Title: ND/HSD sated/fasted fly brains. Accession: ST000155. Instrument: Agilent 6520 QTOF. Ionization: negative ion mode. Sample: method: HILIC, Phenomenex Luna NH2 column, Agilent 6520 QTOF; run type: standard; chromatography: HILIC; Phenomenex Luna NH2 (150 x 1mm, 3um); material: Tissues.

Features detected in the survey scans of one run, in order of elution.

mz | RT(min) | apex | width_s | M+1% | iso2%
413.825 | 21.30 | 6.0e2 | 39 | - | -
253.017 | 21.32 | 6.1e2 | 8 | - | -
491.798 | 21.32 | 5.2e2 | 6 | - | -
335.900 | 21.37 | 1.1e3 | 8 | - | -
390.866 | 21.37 | 7.0e2 | 57 | - | -
442.864 | 21.37 | 5.8e2 | 28 | - | -
594.778 | 21.37 | 5.7e2 | 26 | - | -
137.026 | 21.38 | 5.3e2 | 5 | - | -
353.859 | 21.40 | 6.4e2 | 32 | - | -
194.906 | 21.43 | 9.7e2 | 6 | - | -
316.977 | 21.43 | 7.5e2 | 7 | - | -
291.088 | 21.43 | 5.3e2 | 10 | - | -
578.811 | 21.45 | 4.7e2 | 40 | - | -
312.971 | 21.47 | 1.1e3 | 11 | - | -
316.972 | 21.50 | 5.6e2 | 14 | - | -
186.974 | 21.53 | 6.8e2 | 32 | - | -
116.964 | 21.53 | 6.4e2 | 26 | - | -
193.055 | 21.53 | 5.2e2 | 12 | - | -
533.814 | 21.53 | 5.1e2 | 21 | - | -
413.821 | 21.53 | 4.5e2 | 11 | - | -
397.866 | 21.55 | 1.2e3 | 90 | - | -
366.888 | 21.55 | 7.6e2 | 21 | - | -
550.769 | 21.55 | 7.2e2 | 7 | - | -
143.107 | 21.55 | 6.4e2 | 22 | - | -
706.993 | 21.55 | 4.9e2 | 14 | - | -
329.028 | 21.57 | 6.9e2 | 12 | - | -
416.959 | 21.57 | 6.1e2 | 19 | - | -
1062.011 | 21.57 | 4.7e2 | 19 | - | -
416.966 | 21.58 | 6.4e2 | 43 | - | -
807.987 | 21.58 | 6.1e2 | 11 | - | -
171.140 | 21.58 | 4.7e2 | 7 | - | -
552.811 | 21.62 | 6.4e2 | 25 | - | -
1002.922 | 21.63 | 1.2e3 | 22 | - | -
208.070 | 21.63 | 6.6e2 | 12 | - | -
306.075 | 21.63 | 4.7e2 | 8 | - | -
114.925 | 21.65 | 6.5e2 | 12 | - | -
214.913 | 21.67 | 1.1e3 | 10 | - | -
742.068 | 21.67 | 1.1e3 | 10 | - | -
287.911 | 21.67 | 8.6e2 | 45 | - | -
283.261 | 21.67 | 4.8e2 | 8 | - | -
259.920 | 21.68 | 6.4e2 | 15 | - | -
550.775 | 21.68 | 5.8e2 | 9 | - | -
129.019 | 21.68 | 5.5e2 | 14 | - | -
578.819 | 21.68 | 4.8e2 | 27 | - | -
372.971 | 21.73 | 8.6e2 | 26 | - | -
456.972 | 21.78 | 6.2e2 | 7 | - | -
212.914 | 21.78 | 5.6e2 | 14 | - | -
111.009 | 21.80 | 9.4e2 | 10 | - | -
192.025 | 21.80 | 7.8e2 | 13 | - | -
294.994 | 21.80 | 7.1e2 | 17 | - | -
255.236 | 21.80 | 6.4e2 | 8 | - | -
329.033 | 21.80 | 5.6e2 | 8 | - | -
807.991 | 21.80 | 4.9e2 | 27 | - | -
301.014 | 21.82 | 8.5e2 | 8 | - | -
508.947 | 21.83 | 4.6e2 | 10 | - | -
171.138 | 21.87 | 5.0e2 | 16 | - | -
377.994 | 21.87 | 4.9e2 | 12 | - | -
184.986 | 21.88 | 7.2e2 | 21 | - | -
371.865 | 21.90 | 6.6e2 | 11 | - | -
1041.050 | 21.92 | 1.1e3 | 14 | - | -
255.231 | 21.92 | 7.2e2 | 6 | - | -
259.921 | 21.92 | 5.5e2 | 11 | - | -
440.873 | 21.97 | 4.9e2 | 33 | - | -
552.816 | 21.98 | 8.2e2 | 17 | - | -
287.915 | 21.98 | 7.6e2 | 14 | - | -
457.834 | 21.98 | 6.0e2 | 15 | - | -
706.995 | 22.00 | 5.9e2 | 18 | - | -
432.831 | 22.03 | 6.1e2 | 14 | - | -
165.136 | 22.05 | 8.4e2 | 38 | - | -
194.934 | 22.05 | 8.4e2 | 7 | - | -
196.902 | 22.05 | 6.7e2 | 12 | - | -
285.048 | 22.05 | 6.5e2 | 34 | - | -
416.958 | 22.05 | 5.8e2 | 14 | - | -
121.131 | 22.07 | 1.1e3 | 72 | - | -
167.024 | 22.07 | 9.5e2 | 6 | - | -
1034.992 | 22.07 | 9.2e2 | 68 | - | -
366.891 | 22.07 | 9.0e2 | 11 | - | -
442.867 | 22.07 | 8.6e2 | 14 | - | -
257.926 | 22.07 | 7.9e2 | 27 | - | -
312.981 | 22.07 | 7.6e2 | 14 | - | -
353.857 | 22.07 | 7.3e2 | 29 | - | -
285.045 | 22.07 | 7.1e2 | 30 | - | -
285.097 | 22.07 | 7.0e2 | 7 | - | -
259.923 | 22.07 | 6.4e2 | 15 | - | -
1031.983 | 22.07 | 6.1e2 | 26 | - | -
431.830 | 22.07 | 5.6e2 | 5 | - | -
313.897 | 22.07 | 5.3e2 | 6 | - | -
881.022 | 22.07 | 5.2e2 | 16 | - | -
248.972 | 22.07 | 4.7e2 | 5 | - | -
395.867 | 22.08 | 1.2e3 | 8 | - | -
253.020 | 22.08 | 5.8e2 | 8 | - | -
255.234 | 22.10 | 8.1e2 | 13 | - | -
533.813 | 22.12 | 6.0e2 | 33 | - | -
552.818 | 22.15 | 7.3e2 | 10 | - | -
594.772 | 22.15 | 6.2e2 | 10 | - | -
440.872 | 22.15 | 4.6e2 | 4 | - | -
1015.993 | 22.17 | 5.4e2 | 11 | - | -
59.015 | 22.17 | 4.7e2 | 27 | - | -
260.921 | 22.18 | 5.4e2 | 8 | - | -
212.911 | 22.18 | 4.6e2 | 8 | - | -
354.857 | 22.22 | 7.2e2 | 7 | - | -
413.832 | 22.23 | 7.2e2 | 13 | - | -
431.834 | 22.23 | 6.0e2 | 15 | - | -
283.265 | 22.23 | 5.2e2 | 51 | - | -
149.968 | 22.25 | 1.1e3 | 9 | - | -
176.044 | 22.25 | 8.0e2 | 7 | - | -
287.911 | 22.25 | 7.8e2 | 7 | - | -
432.831 | 22.25 | 7.6e2 | 9 | - | -
497.897 | 22.25 | 6.4e2 | 10 | - | -
150.942 | 22.25 | 5.6e2 | 22 | - | -
575.876 | 22.25 | 5.0e2 | 5 | - | -
807.987 | 22.25 | 4.9e2 | 29 | - | -
116.964 | 22.27 | 7.3e2 | 26 | - | -
252.924 | 22.27 | 6.9e2 | 32 | - | -
578.815 | 22.27 | 6.7e2 | 19 | - | -
383.898 | 22.27 | 6.6e2 | 8 | - | -
399.863 | 22.27 | 5.0e2 | 18 | - | -
440.871 | 22.28 | 4.6e2 | 6 | - | -
318.889 | 22.28 | 4.6e2 | 35 | - | -
94.981 | 22.33 | 5.4e2 | 53 | - | -
458.831 | 22.35 | 5.4e2 | 26 | - | -
390.871 | 22.37 | 5.6e2 | 7 | - | -
283.266 | 22.43 | 6.2e2 | 20 | - | -
312.986 | 22.43 | 4.5e2 | 11 | - | -
983.995 | 22.45 | 7.2e2 | 14 | - | -
253.025 | 22.45 | 5.5e2 | 6 | - | -
365.886 | 22.47 | 4.8e2 | 12 | - | -
137.937 | 22.48 | 8.2e2 | 27 | - | -
259.921 | 22.48 | 4.8e2 | 17 | - | -
194.938 | 22.50 | 1.0e3 | 4 | - | -
165.136 | 22.50 | 7.2e2 | 18 | - | -
366.889 | 22.52 | 9.7e2 | 37 | - | -
442.869 | 22.52 | 6.0e2 | 26 | - | -
329.031 | 22.52 | 5.1e2 | 17 | - | -
114.926 | 22.53 | 1.1e3 | 22 | - | -
285.099 | 22.53 | 8.6e2 | 19 | - | -
275.878 | 22.53 | 6.6e2 | 11 | - | -
252.921 | 22.53 | 5.7e2 | 16 | - | -
120.040 | 22.53 | 5.6e2 | 9 | - | -
312.980 | 22.55 | 7.6e2 | 24 | - | -
458.827 | 22.55 | 4.9e2 | 22 | - | -
408.875 | 22.57 | 5.8e2 | 17 | - | -
457.830 | 22.57 | 5.6e2 | 15 | - | -
249.025 | 22.57 | 5.2e2 | 12 | - | -
354.854 | 22.58 | 1.1e3 | 53 | - | -
416.873 | 22.58 | 6.2e2 | 24 | - | -
314.897 | 22.58 | 6.0e2 | 11 | - | -
440.873 | 22.58 | 5.9e2 | 13 | - | -
1015.979 | 22.58 | 5.4e2 | 17 | - | -
141.016 | 22.58 | 4.7e2 | 9 | - | -
956.974 | 22.60 | 1.0e3 | 20 | - | -
270.931 | 22.60 | 8.6e2 | 11 | - | -
968.001 | 22.60 | 8.5e2 | 48 | - | -
984.002 | 22.60 | 6.1e2 | 58 | - | -
174.057 | 22.60 | 5.4e2 | 29 | - | -
402.994 | 22.60 | 5.2e2 | 10 | - | -
794.005 | 22.60 | 4.5e2 | 22 | - | -
552.810 | 22.62 | 1.0e3 | 30 | 46 | -
272.882 | 22.62 | 9.9e2 | 24 | - | -
518.847 | 22.62 | 8.9e2 | 15 | - | -
455.832 | 22.62 | 5.2e2 | 6 | - | -
350.853 | 22.65 | 4.6e2 | 14 | - | -
313.894 | 22.65 | 4.6e2 | 9 | - | -
807.996 | 22.67 | 5.2e2 | 6 | - | -
253.022 | 22.68 | 6.3e2 | 11 | - | -
656.793 | 22.73 | 4.6e2 | 8 | - | -
260.918 | 22.75 | 7.7e2 | 16 | - | -
138.935 | 22.77 | 7.9e2 | 52 | - | -
283.262 | 22.77 | 6.3e2 | 26 | - | -
455.839 | 22.77 | 4.9e2 | 13 | - | -
343.996 | 22.82 | 1.1e3 | 32 | - | -
285.049 | 22.82 | 8.2e2 | 30 | - | -
435.120 | 22.82 | 7.2e2 | 19 | - | -
503.998 | 22.82 | 6.7e2 | 15 | - | -
252.925 | 22.83 | 7.5e2 | 18 | - | -
177.042 | 22.83 | 6.1e2 | 13 | - | -
253.020 | 22.83 | 6.0e2 | 7 | - | -
255.233 | 22.85 | 1.1e3 | 43 | - | -
137.936 | 22.85 | 9.6e2 | 13 | - | -
165.137 | 22.85 | 7.4e2 | 13 | - | -
492.800 | 22.85 | 7.4e2 | 33 | - | -
295.886 | 22.85 | 5.8e2 | 38 | - | -
416.958 | 22.85 | 5.1e2 | 29 | - | -
1015.987 | 22.85 | 4.9e2 | 16 | - | -
329.034 | 22.85 | 4.8e2 | 5 | - | -
330.903 | 22.87 | 1.1e3 | 52 | - | -
287.912 | 22.87 | 9.6e2 | 47 | - | -
442.868 | 22.87 | 8.5e2 | 13 | - | -
390.866 | 22.87 | 8.2e2 | 52 | - | -
415.874 | 22.87 | 6.7e2 | 55 | - | -
141.019 | 22.87 | 4.5e2 | 9 | - | -
457.834 | 22.88 | 7.3e2 | 39 | - | -
59.015 | 22.88 | 6.7e2 | 45 | - | -
399.864 | 22.88 | 6.6e2 | 15 | - | -
167.025 | 22.88 | 6.4e2 | 39 | - | -
174.059 | 22.88 | 5.9e2 | 21 | - | -
168.964 | 22.88 | 5.9e2 | 45 | - | -
285.100 | 22.88 | 5.8e2 | 13 | - | -
477.833 | 22.88 | 5.2e2 | 9 | - | -
173.077 | 22.90 | 1.2e3 | 69 | - | -
